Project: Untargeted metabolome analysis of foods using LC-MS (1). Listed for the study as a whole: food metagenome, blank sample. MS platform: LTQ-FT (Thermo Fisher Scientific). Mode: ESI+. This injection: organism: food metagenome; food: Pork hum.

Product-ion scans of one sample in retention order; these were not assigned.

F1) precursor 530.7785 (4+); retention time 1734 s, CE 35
```text
431.884:5
464.699:6
501.987:5
502.674:5
506.683:100
712.506:4
1942.860:4
1946.326:39
1959.261:5
1989.086:32
1996.760:7
```

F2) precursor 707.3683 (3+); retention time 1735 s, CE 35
```text
669.157:5
675.170:100
1978.669:5
1997.918:14
1998.929:5
```

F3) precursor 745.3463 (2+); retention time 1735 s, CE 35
```text
561.341:20
576.359:14
586.719:8
600.723:7
601.548:14
622.448:7
633.575:8
636.807:7
651.055:37
679.756:29
685.882:10
703.525:7
712.380:8
727.640:15
728.444:23
735.188:9
831.561:7
841.029:7
852.549:12
911.981:10
912.609:14
913.619:6
914.563:7
929.403:100
930.576:34
1004.443:6
1128.607:9
1171.420:20
```

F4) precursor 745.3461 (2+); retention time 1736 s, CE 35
```text
433.231:8
561.286:36
576.430:11
636.657:8
650.918:42
651.519:14
665.672:9
671.228:10
679.469:31
680.162:11
688.432:9
702.158:9
722.676:8
727.783:23
728.397:10
860.356:11
893.719:8
912.161:13
914.425:9
929.447:100
930.459:23
996.132:14
1040.333:16
1041.456:8
1057.509:8
1171.569:10
1226.746:9
1300.920:11
```

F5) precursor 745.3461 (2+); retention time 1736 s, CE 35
```text
362.098:7
561.367:33
562.175:9
576.352:8
622.591:6
636.982:8
651.225:38
663.000:7
679.699:26
727.643:7
728.448:18
734.330:12
736.287:7
736.931:8
786.355:8
845.823:8
911.891:9
912.615:18
929.427:100
930.574:35
931.623:10
1040.439:14
1042.592:6
1057.573:8
1128.347:10
1171.639:9
1172.678:9
1300.751:8
```

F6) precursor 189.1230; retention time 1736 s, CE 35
```text
132.026:14
142.969:81
170.931:100
```

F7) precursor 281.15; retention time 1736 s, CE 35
```text
135.974:48
181.990:100
235.166:26
236.089:5
264.158:37
```

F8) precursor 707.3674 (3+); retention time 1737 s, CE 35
```text
669.321:8
674.760:39
675.428:100
1898.221:11
1933.872:4
1953.415:8
1968.767:9
1970.131:6
1979.460:9
1981.906:7
1995.214:4
1999.833:14
```

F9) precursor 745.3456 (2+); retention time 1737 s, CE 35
```text
315.256:6
362.271:13
433.149:11
444.299:8
462.292:8
561.402:22
601.705:9
622.547:7
630.411:10
636.945:6
641.658:7
650.931:47
679.490:19
704.357:8
728.045:19
736.522:6
786.702:6
797.243:9
864.619:10
912.468:7
929.557:100
930.614:39
1040.667:11
1054.800:13
1057.523:7
1110.942:6
1243.642:14
1301.887:6
```

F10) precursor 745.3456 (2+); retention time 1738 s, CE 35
```text
433.204:9
462.054:8
561.240:45
562.299:11
576.310:12
586.653:7
642.196:7
651.070:64
670.570:9
679.361:31
680.101:25
727.778:21
728.743:9
734.931:8
736.478:19
840.547:8
912.589:15
914.443:11
929.484:100
930.514:42
1040.587:11
1042.608:8
1128.590:6
1171.711:12
1172.726:7
1243.659:8
1300.646:12
1301.723:7
```

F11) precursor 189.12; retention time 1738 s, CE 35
```text
132.006:16
143.045:100
170.919:96
```

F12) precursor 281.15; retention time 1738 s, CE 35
```text
135.965:58
182.009:100
235.126:28
236.019:7
263.069:27
264.097:58
```

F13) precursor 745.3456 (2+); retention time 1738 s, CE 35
```text
462.200:27
544.286:21
556.857:15
561.205:34
576.389:13
587.051:13
601.450:21
622.900:24
651.246:38
652.541:27
671.127:25
680.050:63
696.832:18
703.251:13
722.427:12
728.262:22
735.313:16
737.085:14
854.154:12
899.575:13
912.614:12
913.605:16
929.542:45
930.636:100
1010.857:12
1043.799:12
1111.442:12
1301.616:17
```

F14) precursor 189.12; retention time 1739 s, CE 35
```text
132.017:18
142.966:96
170.988:100
```

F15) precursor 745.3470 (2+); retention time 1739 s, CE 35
```text
362.169:6
462.256:6
561.275:37
576.492:14
628.517:7
633.069:6
651.189:31
666.476:6
670.574:11
671.310:12
679.664:24
680.571:8
717.747:7
719.586:10
728.135:8
736.315:14
736.969:8
759.012:11
786.436:6
911.538:10
912.606:12
914.479:10
929.532:100
930.614:31
931.557:9
1154.543:8
1300.764:7
1301.738:8
```

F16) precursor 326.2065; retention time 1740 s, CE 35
```text
182.984:10
211.067:100
213.090:34
```

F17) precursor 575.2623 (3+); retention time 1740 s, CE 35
```text
332.245:7
399.653:4
523.654:16
524.808:8
530.812:44
531.502:13
532.636:10
556.227:6
557.172:4
561.367:11
562.675:6
563.658:6
597.912:5
641.571:5
660.968:7
685.828:13
688.199:4
694.894:12
697.075:100
715.796:8
732.466:29
733.188:4
754.555:6
795.961:12
819.108:5
856.222:5
881.299:6
1150.807:5
```

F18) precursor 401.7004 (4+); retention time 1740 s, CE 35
```text
201.152:10
387.071:5
393.103:14
453.586:27
459.457:100
460.132:15
500.614:5
```

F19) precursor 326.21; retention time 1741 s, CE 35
```text
183.001:11
211.094:100
213.112:35
```

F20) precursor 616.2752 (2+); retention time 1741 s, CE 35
```text
558.765:8
567.501:100
```

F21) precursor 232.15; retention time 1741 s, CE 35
```text
84.934:32
173.054:100
```

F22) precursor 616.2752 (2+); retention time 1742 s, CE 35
```text
518.011:5
544.235:5
558.799:9
567.583:100
568.499:6
607.537:5
723.400:4
741.847:5
1076.599:5
```

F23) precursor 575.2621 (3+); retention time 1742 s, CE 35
```text
332.356:13
428.355:5
476.588:9
497.633:9
515.869:6
521.630:13
523.430:7
525.157:8
531.216:38
536.719:5
549.865:6
557.982:7
562.083:10
563.982:7
595.168:9
640.835:9
641.772:6
650.909:7
660.004:11
668.195:7
685.528:8
697.083:100
709.927:12
713.427:6
732.665:36
741.384:5
755.361:6
795.989:13
```

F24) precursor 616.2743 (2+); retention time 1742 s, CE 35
```text
517.876:9
518.546:6
554.375:7
558.562:14
567.379:100
567.986:38
607.581:10
754.594:5
921.323:4
978.658:5
1076.415:5
```

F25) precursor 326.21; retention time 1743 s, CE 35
```text
183.108:16
211.015:100
213.071:35
```

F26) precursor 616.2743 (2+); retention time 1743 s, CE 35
```text
469.359:5
518.091:8
558.332:6
559.132:7
567.585:100
568.445:8
607.480:6
1076.550:6
```

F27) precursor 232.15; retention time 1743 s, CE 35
```text
84.900:28
154.951:4
173.004:100
```

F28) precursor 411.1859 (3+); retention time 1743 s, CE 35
```text
277.781:6
345.776:6
372.877:5
378.584:100
382.381:4
402.129:4
469.559:11
518.130:32
567.039:72
```

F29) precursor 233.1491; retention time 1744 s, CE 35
```text
73.954:5
131.976:16
187.158:37
215.095:100
```

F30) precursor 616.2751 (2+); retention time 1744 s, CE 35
```text
469.557:10
517.850:5
547.999:6
558.701:13
567.291:100
567.931:50
608.077:6
```

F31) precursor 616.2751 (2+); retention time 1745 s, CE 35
```text
469.597:7
553.927:4
558.565:5
567.521:100
568.535:12
592.327:5
607.596:10
```

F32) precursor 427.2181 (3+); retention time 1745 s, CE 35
```text
371.396:11
403.848:5
556.533:100
```

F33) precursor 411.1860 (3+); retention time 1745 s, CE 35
```text
277.805:9
372.844:4
377.956:5
378.645:100
469.518:10
518.129:23
518.924:6
558.639:4
567.048:65
567.884:8
```

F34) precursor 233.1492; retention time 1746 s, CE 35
```text
73.935:4
132.034:18
187.091:42
215.037:100
```

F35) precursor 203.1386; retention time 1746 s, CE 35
```text
132.071:100
157.071:56
184.942:65
```

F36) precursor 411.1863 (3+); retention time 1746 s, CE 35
```text
268.813:7
345.765:9
372.615:4
378.462:100
469.238:7
469.876:5
518.148:27
539.131:4
567.042:81
678.362:8
```

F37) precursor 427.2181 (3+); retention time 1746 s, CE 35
```text
371.388:10
403.850:15
556.547:100
```

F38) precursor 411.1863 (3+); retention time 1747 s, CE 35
```text
268.921:4
277.826:7
346.075:7
378.568:100
393.418:4
469.553:13
518.129:27
567.035:70
567.917:5
678.304:7
```

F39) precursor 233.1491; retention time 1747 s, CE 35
```text
132.009:14
187.083:45
215.031:100
```

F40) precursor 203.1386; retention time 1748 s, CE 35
```text
131.991:100
157.063:51
184.998:53
```

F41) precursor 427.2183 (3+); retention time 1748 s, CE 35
```text
371.456:7
403.791:8
507.869:5
556.555:100
```

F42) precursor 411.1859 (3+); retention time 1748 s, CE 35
```text
277.750:7
345.920:5
372.582:5
378.535:100
469.376:8
518.181:28
566.994:73
```

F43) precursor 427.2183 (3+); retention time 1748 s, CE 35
```text
371.488:10
403.775:6
507.988:4
556.662:100
```

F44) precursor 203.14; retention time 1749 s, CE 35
```text
131.979:100
156.993:51
184.987:55
```

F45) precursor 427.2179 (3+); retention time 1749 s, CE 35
```text
371.499:14
403.845:12
507.985:5
556.408:100
557.019:66
```

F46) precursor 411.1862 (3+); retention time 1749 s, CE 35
```text
268.752:5
277.744:8
345.793:6
378.570:100
469.583:8
518.148:25
518.886:4
567.002:68
568.055:5
```

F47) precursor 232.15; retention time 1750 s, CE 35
```text
84.919:28
173.041:100
```

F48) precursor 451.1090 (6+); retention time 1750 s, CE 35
```text
357.435:12
403.115:5
442.831:6
444.212:11
460.758:8
462.973:6
464.595:28
466.711:24
470.223:20
486.917:5
491.286:10
504.003:17
507.493:100
527.460:8
529.554:5
533.631:6
537.513:7
538.259:6
540.445:5
548.559:6
562.188:11
583.018:8
587.551:7
1758.366:5
1935.735:6
1941.503:7
1974.874:67
1980.112:18
```

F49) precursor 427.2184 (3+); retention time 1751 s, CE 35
```text
371.405:10
403.892:9
507.828:4
556.574:100
557.403:13
```

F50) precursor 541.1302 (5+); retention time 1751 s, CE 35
```text
491.341:7
501.502:8
517.284:11
571.363:4
577.413:7
578.177:8
579.489:5
612.116:5
629.508:5
634.108:34
635.098:5
635.776:6
654.673:23
1860.036:5
1923.640:12
1928.889:10
1930.250:18
1945.743:8
1962.767:8
1975.425:100
1978.580:5
1982.652:58
1989.257:5
1992.348:17
```

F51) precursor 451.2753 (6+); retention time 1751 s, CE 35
```text
357.389:10
441.481:8
444.087:9
460.951:8
464.438:14
466.530:12
470.288:10
491.329:11
504.148:21
507.526:78
527.143:12
537.448:6
538.184:6
554.994:7
562.318:6
587.724:13
1917.904:9
1925.699:42
1951.547:17
1954.899:16
1965.284:11
1977.631:19
1981.019:14
1984.227:100
1987.116:26
1987.842:8
1989.117:80
1991.384:9
```
